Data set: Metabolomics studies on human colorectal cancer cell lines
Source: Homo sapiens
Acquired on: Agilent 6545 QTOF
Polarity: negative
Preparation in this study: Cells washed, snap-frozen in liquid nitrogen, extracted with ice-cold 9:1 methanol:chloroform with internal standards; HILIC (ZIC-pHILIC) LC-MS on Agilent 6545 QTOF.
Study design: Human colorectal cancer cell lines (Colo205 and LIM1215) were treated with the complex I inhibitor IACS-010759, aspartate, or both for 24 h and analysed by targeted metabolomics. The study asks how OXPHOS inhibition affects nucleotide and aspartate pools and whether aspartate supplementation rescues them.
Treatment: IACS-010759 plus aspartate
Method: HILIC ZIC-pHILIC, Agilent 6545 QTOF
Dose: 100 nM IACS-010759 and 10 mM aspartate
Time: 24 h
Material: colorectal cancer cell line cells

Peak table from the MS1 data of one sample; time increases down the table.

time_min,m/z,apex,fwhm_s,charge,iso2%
5.04,293.177,8.7e3,7,-,-
5.08,112.015,3.8e3,91,-,-
5.09,297.190,4.9e3,5,-,-
5.09,418.099,3.0e3,15,-,-
5.10,394.999,2.5e3,3,-,-
5.11,325.205,2.2e3,6,-,-
5.12,120.040,1.0e4,756,-,-
5.13,250.977,2.6e3,19,-,-
5.18,331.001,2.1e3,24,-,-
5.19,188.035,3.7e3,76,-,-
5.20,297.191,4.2e3,4,-,-
5.20,255.252,2.4e3,51,-,-
5.21,247.453,3.8e3,11,-,-
5.21,169.098,2.8e3,68,-,-
5.21,603.987,2.8e3,16,-,-
5.22,594.988,2.4e3,16,-,-
5.22,850.609,2.2e3,26,-,-
5.26,166.054,3.8e3,77,-,-
5.26,544.993,2.4e3,8,-,-
5.27,847.648,2.7e3,5,-,-
5.29,236.111,5.9e3,9,-,-
5.30,236.093,9.8e3,8,1,-
5.30,435.106,2.6e3,7,-,-
5.33,202.126,9.2e3,6,-,-
5.33,203.111,2.9e3,18,-,-
5.35,120.053,5.0e3,15,-,-
5.35,200.129,2.9e3,10,-,-
5.35,144.045,2.3e3,69,-,-
5.35,250.980,2.2e3,3,-,-
5.36,444.995,3.2e3,7,-,-
5.38,196.045,5.4e3,9,-,-
5.39,220.083,2.4e3,19,-,-
5.40,220.065,5.9e3,11,-,-
5.40,281.002,2.5e3,30,-,-
5.42,848.635,3.9e3,5,-,-
5.42,418.099,2.7e3,7,-,-
5.43,188.093,5.2e3,48,-,-
5.45,173.045,3.3e3,39,-,-
5.45,235.007,2.7e3,124,-,-
5.45,199.061,2.3e3,34,-,-
5.45,84.021,2.1e3,10,-,-
5.45,329.116,2.0e3,25,-,-
5.46,188.109,2.8e3,59,-,-
5.47,766.566,3.5e3,7,-,-
5.47,171.066,2.3e3,48,-,-
5.48,190.071,4.2e3,26,-,-
5.48,60.993,2.2e3,98,-,-
5.48,189.112,2.1e3,28,-,-
5.50,227.146,2.2e3,22,-,-
5.51,190.053,9.1e3,25,-,-
5.52,172.958,2.9e3,45,-,-
5.52,185.082,2.8e3,63,-,-
5.52,352.098,2.4e3,5,-,-
5.52,186.113,2.3e3,47,-,-
5.52,544.992,2.2e3,5,-,-
5.53,95.981,2.0e3,32,-,-
5.55,122.968,2.4e3,50,-,-
5.55,326.031,2.0e3,28,-,-
5.55,257.083,2.0e3,55,-,-
5.56,190.031,4.1e3,146,-,-
5.59,494.996,2.5e3,9,-,-
5.61,342.025,2.7e3,71,-,-
5.63,766.544,5.1e3,6,-,-
5.63,164.035,2.0e3,63,-,-
5.66,742.568,2.1e3,3,-,-
5.68,120.053,5.3e3,15,-,-
5.69,295.002,2.1e3,16,-,-
5.70,544.993,2.3e3,5,-,-
5.70,117.910,2.0e3,16,-,-
5.71,444.996,2.9e3,11,-,-
5.72,165.000,2.0e3,14,-,-
5.73,233.020,3.7e3,103,-,-
5.74,435.106,6.7e3,6,-,-
5.74,146.040,2.9e3,137,-,-
5.74,250.976,2.5e3,7,-,-
5.74,187.061,2.3e3,7,-,-
5.75,172.991,4.3e3,37,-,-
5.75,849.639,2.3e3,15,-,-
5.77,198.971,2.1e3,39,-,-
5.78,173.007,2.1e3,34,-,-
5.79,250.978,2.5e3,32,-,-
5.79,603.986,2.2e3,5,-,-
5.81,189.031,2.7e3,74,-,-
5.83,76.981,2.4e3,85,-,-
5.88,742.568,2.1e3,5,-,-
5.89,560.902,5.2e3,5,-,-
5.91,120.053,5.6e3,41,-,-
5.92,252.034,5.9e3,50,-,-
5.93,416.112,3.0e3,36,-,-
5.95,352.097,4.1e3,11,-,-
5.98,766.567,3.8e3,16,1,-
5.99,293.196,2.6e3,32,-,-
6.00,339.222,2.0e3,41,-,-
6.01,560.902,5.0e3,3,-,-
6.02,354.052,3.5e3,50,-,-
6.02,764.518,2.8e3,10,-,-
6.02,354.074,2.2e3,42,-,-
6.06,436.087,3.8e3,83,-,-
6.08,435.104,6.3e3,5,1,-
6.08,250.977,2.9e3,21,-,-
6.13,847.641,2.9e3,56,-,-
6.15,255.252,3.5e3,30,-,-
6.15,818.586,2.6e3,6,-,-
6.15,416.111,2.5e3,7,-,-
6.15,876.628,2.4e3,81,-,-
6.15,834.580,2.3e3,10,-,-
6.16,444.996,3.3e3,13,-,-
6.16,872.627,2.2e3,84,-,-
6.22,339.221,2.6e3,16,-,-
6.23,352.098,4.9e3,11,-,-
6.23,756.588,2.0e3,55,-,-
6.26,108.998,2.6e3,37,-,-
6.27,115.920,2.7e3,73,-,-
6.27,165.000,2.1e3,36,-,-
6.27,714.545,2.1e3,38,-,-
6.28,834.619,2.3e3,18,-,-
6.30,700.556,2.0e3,5,-,-
6.31,331.001,2.3e3,16,-,-
6.34,850.610,2.3e3,78,-,-
6.35,109.001,2.2e3,6,-,-
6.36,434.123,2.0e3,9,-,-
6.40,297.173,2.2e3,34,-,-
6.40,245.918,2.1e3,36,-,-
6.40,834.616,2.0e3,9,-,-
6.41,247.454,4.2e3,9,-,-
6.42,834.580,2.6e3,11,-,-
6.44,444.996,3.5e3,9,-,-
6.44,742.568,2.6e3,11,-,-
6.46,418.099,3.6e3,7,-,-
6.46,416.111,3.2e3,12,-,-
6.49,295.003,2.3e3,46,-,-
6.49,768.552,2.0e3,77,-,-
6.50,848.636,5.5e3,9,-,-
6.50,842.566,2.0e3,30,-,-
6.51,281.003,3.0e3,21,-,-
6.54,240.162,2.0e3,10,-,-
6.55,766.569,4.3e3,4,-,-
6.58,498.979,2.4e3,12,-,-
6.59,746.549,2.1e3,98,-,-
6.60,247.459,4.5e3,7,-,-
6.60,250.978,2.7e3,26,-,-
6.60,108.998,2.4e3,28,-,-
6.61,749.533,2.1e3,80,-,-
6.62,804.581,2.1e3,82,-,-
6.63,560.901,4.8e3,10,-,-
6.63,544.992,2.9e3,9,-,-
6.63,434.124,2.0e3,9,-,-
6.64,418.099,3.2e3,8,-,-
6.64,132.923,2.7e3,76,-,-
6.66,120.053,4.1e3,10,-,-
6.69,255.233,9.2e3,66,-,-
6.69,594.988,2.6e3,14,-,-
6.71,352.098,6.1e3,8,-,-
6.71,283.283,5.9e3,62,-,-
6.71,998.015,2.7e3,50,-,-
6.72,255.252,5.0e3,55,-,-
6.73,250.979,3.0e3,9,-,-
6.73,265.148,2.7e3,74,-,-
6.75,742.570,2.1e3,7,-,-
6.76,256.236,2.6e3,51,-,-
6.77,876.672,2.6e3,9,-,-
6.79,240.161,2.7e3,22,-,-
6.80,848.638,5.3e3,6,-,-
6.80,135.985,4.9e3,47,-,-
6.80,471.966,4.4e3,20,-,-
6.81,135.971,9.6e3,53,-,-
6.81,149.995,2.1e3,31,-,-
6.83,247.457,4.6e3,7,-,-
6.84,239.158,5.8e3,84,-,-
6.86,108.020,2.9e3,38,-,-
6.86,603.987,2.6e3,3,-,-
6.86,364.893,2.2e3,28,-,-
6.87,435.105,5.4e3,10,-,-
6.87,345.000,4.0e3,292,-,-
6.88,849.640,2.6e3,5,-,-
6.89,154.087,2.2e3,14,-,-
6.90,90.021,4.3e3,57,-,-
6.92,231.004,6.1e3,177,-,-
6.93,344.978,8.2e3,564,-,-
6.93,247.458,4.6e3,7,-,-
6.93,250.976,2.8e3,10,-,-
6.95,394.975,8.5e3,789,-,-
6.95,311.188,7.0e3,72,-,-
6.95,195.005,3.8e3,50,-,-
6.95,938.004,3.3e3,717,-,-
6.96,394.998,3.8e3,103,-,-
6.96,141.924,3.3e3,97,-,-
6.96,1044.932,2.0e3,76,-,-
6.98,244.985,7.0e3,89,-,-
6.98,245.004,3.5e3,338,-,-
6.98,994.936,2.1e3,128,-,-
7.01,339.221,3.5e3,37,-,-
7.01,494.994,3.4e3,5,-,-
7.02,331.001,2.8e3,53,-,-
7.02,295.003,2.3e3,89,-,-
7.03,131.007,3.3e3,55,-,-
7.03,876.627,2.5e3,26,-,-
7.03,233.039,2.0e3,21,-,-
7.05,394.998,4.4e3,90,-,-
7.05,60.994,2.4e3,54,-,-
7.05,604.849,2.1e3,25,-,-
7.06,444.973,8.9e3,496,-,-
7.06,416.111,3.3e3,33,-,-
7.06,581.959,2.3e3,210,-,-
7.06,265.146,2.2e3,6,-,-
7.07,389.078,2.8e3,54,-,-
7.07,868.570,2.2e3,32,-,-
7.08,164.984,6.5e3,22,-,-
7.08,848.635,6.2e3,4,-,-
7.08,297.153,5.6e3,59,-,-
7.08,418.099,3.4e3,16,-,-
7.08,874.660,2.5e3,24,-,-
7.08,430.977,2.4e3,7,-,-
7.10,339.200,6.9e3,68,-,-
7.10,112.986,5.5e3,18,-,-
7.10,111.000,3.4e3,49,-,-
7.10,250.976,3.1e3,28,-,-
7.10,96.009,2.6e3,12,-,-
7.10,199.007,2.4e3,48,-,-
7.10,834.524,2.0e3,90,-,-
7.11,325.204,6.7e3,71,1,-
7.11,471.965,5.4e3,14,-,-
7.11,120.053,5.0e3,30,-,-
7.11,94.005,2.9e3,45,-,-
7.11,197.958,2.8e3,10,-,-
7.12,494.970,8.1e3,296,-,-
7.12,196.029,4.1e3,8,-,-
7.12,876.679,2.7e3,21,-,-
7.12,242.961,2.6e3,19,-,-
7.12,850.606,2.3e3,18,-,-
7.12,842.564,2.2e3,12,-,-
7.12,599.156,2.2e3,76,-,-
7.13,498.953,7.0e3,47,-,-
7.13,644.960,5.2e3,106,-,-
7.13,165.000,3.6e3,21,-,-
7.13,847.643,3.3e3,56,-,-
7.13,339.220,3.2e3,6,-,-
7.13,122.967,3.1e3,9,-,-
7.13,644.987,2.7e3,12,-,-
7.13,302.927,2.3e3,16,-,-
7.13,220.936,2.2e3,11,-,-
7.13,164.003,2.1e3,9,-,-
7.13,870.584,2.0e3,64,-,-
7.13,807.584,2.0e3,20,-,-
7.13,149.995,2.0e3,10,-,-
7.14,198.954,1.0e4,11,-,-
7.14,258.921,6.0e3,9,-,-
7.14,198.970,5.0e3,14,-,-
7.14,163.987,4.0e3,17,-,-
7.14,112.999,3.2e3,20,-,-
7.14,144.992,3.0e3,17,-,-
7.14,874.615,3.0e3,24,1,-
7.14,603.985,2.7e3,9,-,-
7.14,649.807,2.5e3,6,-,-
7.14,138.987,2.2e3,13,-,-
7.14,842.550,2.2e3,7,-,-
7.14,795.560,2.1e3,56,-,-
7.14,68.996,2.0e3,6,-,-
7.15,987.012,6.3e3,50,1,-
7.15,426.838,2.1e3,7,-,-
7.15,428.837,2.0e3,5,-,-
7.16,90.010,8.7e3,146,-,-
7.16,194.989,7.0e3,47,-,-
7.16,478.293,2.0e3,7,-,-
7.17,371.081,8.2e3,6,1,37
7.17,388.968,8.1e3,9,-,-
7.17,280.983,7.6e3,73,-,-
7.17,115.040,7.5e3,3,-,-
7.17,115.076,7.3e3,3,-,-
7.17,66.010,6.7e3,28,-,-
7.17,130.993,6.2e3,49,-,-
7.17,294.982,5.2e3,76,-,-
7.17,115.052,4.9e3,3,-,-
7.17,281.003,4.7e3,37,-,-
7.17,300.118,3.7e3,6,-,-
7.17,561.877,3.6e3,14,-,-
7.17,181.006,3.5e3,83,-,-
7.17,260.129,3.4e3,11,-,-
7.17,375.031,3.3e3,5,-,-
7.17,242.175,2.6e3,6,-,-
7.17,250.980,2.6e3,9,-,-
7.17,430.973,2.5e3,16,-,-
7.17,157.086,2.4e3,3,-,-
7.17,397.197,2.4e3,3,-,-
7.17,199.097,2.1e3,5,-,-
7.19,236.093,9.5e3,3,-,-
7.19,143.021,9.4e3,3,-,-
7.19,171.030,9.2e3,3,-,-
7.19,187.061,7.1e3,5,-,-
7.19,156.996,7.0e3,4,-,-
7.19,341.181,6.9e3,5,-,-
7.19,241.143,6.9e3,5,-,-
7.19,83.050,6.8e3,3,-,-
7.19,214.144,6.8e3,3,-,-
7.19,127.053,6.6e3,4,-,-
7.19,309.101,6.3e3,3,-,-
7.19,158.082,5.9e3,3,-,-
7.19,157.051,5.6e3,5,-,-
7.19,156.005,5.5e3,5,-,-
7.19,317.157,5.5e3,5,-,-
7.19,143.035,5.5e3,4,-,-
7.19,1030.351,5.2e3,5,1,-
7.19,101.060,4.9e3,3,-,-
7.19,173.080,4.9e3,4,-,-
7.19,213.076,4.8e3,3,-,-
7.19,235.170,4.6e3,5,-,-
7.19,849.265,4.4e3,3,-,-
7.19,199.061,4.4e3,4,-,-
7.19,157.012,4.2e3,4,-,-
7.19,229.070,4.0e3,4,-,-
7.19,388.991,3.8e3,12,-,-
7.19,185.081,3.8e3,4,-,-
7.19,87.009,3.7e3,7,-,-
7.19,259.117,3.4e3,5,-,-
7.19,217.072,3.4e3,3,-,-
7.19,317.123,3.3e3,4,-,-
7.19,147.043,3.3e3,4,-,-
7.19,241.162,3.2e3,6,-,-
7.19,257.159,3.2e3,3,-,-
7.19,83.062,3.2e3,3,-,-
7.19,290.991,3.1e3,4,-,-
7.19,300.143,3.1e3,4,-,-
7.19,231.129,3.0e3,5,-,-
7.19,156.021,3.0e3,5,-,-
7.19,113.060,3.0e3,24,-,-
7.19,284.149,2.9e3,3,-,-
7.19,158.098,2.8e3,3,-,-
7.19,273.094,2.8e3,3,-,-
7.19,261.130,2.8e3,3,-,-
7.19,260.149,2.7e3,6,-,-
7.19,157.064,2.6e3,3,-,-
7.19,159.101,2.6e3,3,-,-
7.19,265.145,2.6e3,3,-,-
7.19,763.362,2.6e3,3,-,-
7.19,138.020,2.5e3,29,-,-
7.19,375.165,2.5e3,3,-,-
7.19,228.159,2.4e3,3,-,-
7.19,155.071,2.4e3,6,-,-
7.19,79.958,2.2e3,10,-,-
7.19,315.141,2.2e3,3,-,-
7.19,85.029,2.0e3,4,-,-
7.20,178.066,1.0e4,5,-,-
7.20,99.021,9.8e3,4,-,-
7.20,495.210,9.2e3,5,1,-
7.20,694.339,8.9e3,5,1,-
7.20,289.150,7.8e3,5,-,-
7.20,220.083,7.8e3,3,-,-
7.20,303.165,7.3e3,5,-,-
7.20,203.092,7.3e3,5,-,-
7.20,243.123,7.1e3,4,-,-
7.20,117.056,6.7e3,3,-,-
7.20,243.158,6.3e3,3,-,-
7.20,200.129,6.2e3,3,-,-
7.20,189.077,6.1e3,4,-,-
7.20,257.138,5.7e3,3,-,-
7.20,171.065,5.7e3,5,-,-
7.20,202.126,5.4e3,4,-,-
7.20,229.108,5.3e3,4,-,-
7.20,245.102,5.3e3,3,-,-
7.20,394.160,5.2e3,3,-,-
7.20,231.085,4.7e3,5,-,-
7.20,131.035,4.7e3,3,-,-
7.20,233.102,4.7e3,3,-,-
7.20,216.123,4.6e3,3,-,-
7.20,201.076,4.6e3,4,-,-
7.20,189.112,4.2e3,3,-,-
7.20,129.069,4.0e3,4,-,-
7.20,148.044,4.0e3,3,-,-
7.20,211.096,3.9e3,4,-,-
7.20,319.139,3.5e3,3,-,-
7.20,296.081,3.5e3,5,-,-
7.20,345.154,3.5e3,4,-,-
7.20,333.151,3.4e3,3,-,-
7.20,142.052,3.4e3,3,-,-
7.20,359.168,3.3e3,3,-,-
7.20,293.120,3.3e3,3,-,-
7.20,565.262,3.3e3,5,-,-
7.20,141.055,3.3e3,3,-,-
7.20,243.179,3.2e3,3,-,-
7.20,285.133,3.2e3,3,-,-
7.20,229.049,3.0e3,3,-,-
7.20,265.118,3.0e3,5,-,-
7.20,246.135,3.0e3,4,-,-
7.20,117.069,2.9e3,3,-,-
7.20,130.033,2.9e3,4,-,-
7.20,243.086,2.8e3,4,-,-
7.20,84.046,2.7e3,3,-,-
7.20,219.086,2.7e3,3,-,-
7.20,89.025,2.6e3,4,-,-
7.20,514.672,2.6e3,3,-,-
7.20,257.100,2.6e3,3,-,-
7.20,305.123,2.6e3,3,-,-
7.20,133.087,2.5e3,3,-,-
7.20,175.096,2.5e3,3,-,-
7.20,216.142,2.4e3,3,-,-
7.20,1002.319,2.3e3,5,-,-
7.20,169.050,2.2e3,3,-,-
7.20,231.046,2.1e3,3,-,-
7.20,226.108,2.1e3,3,-,-
7.20,131.049,2.1e3,3,-,-
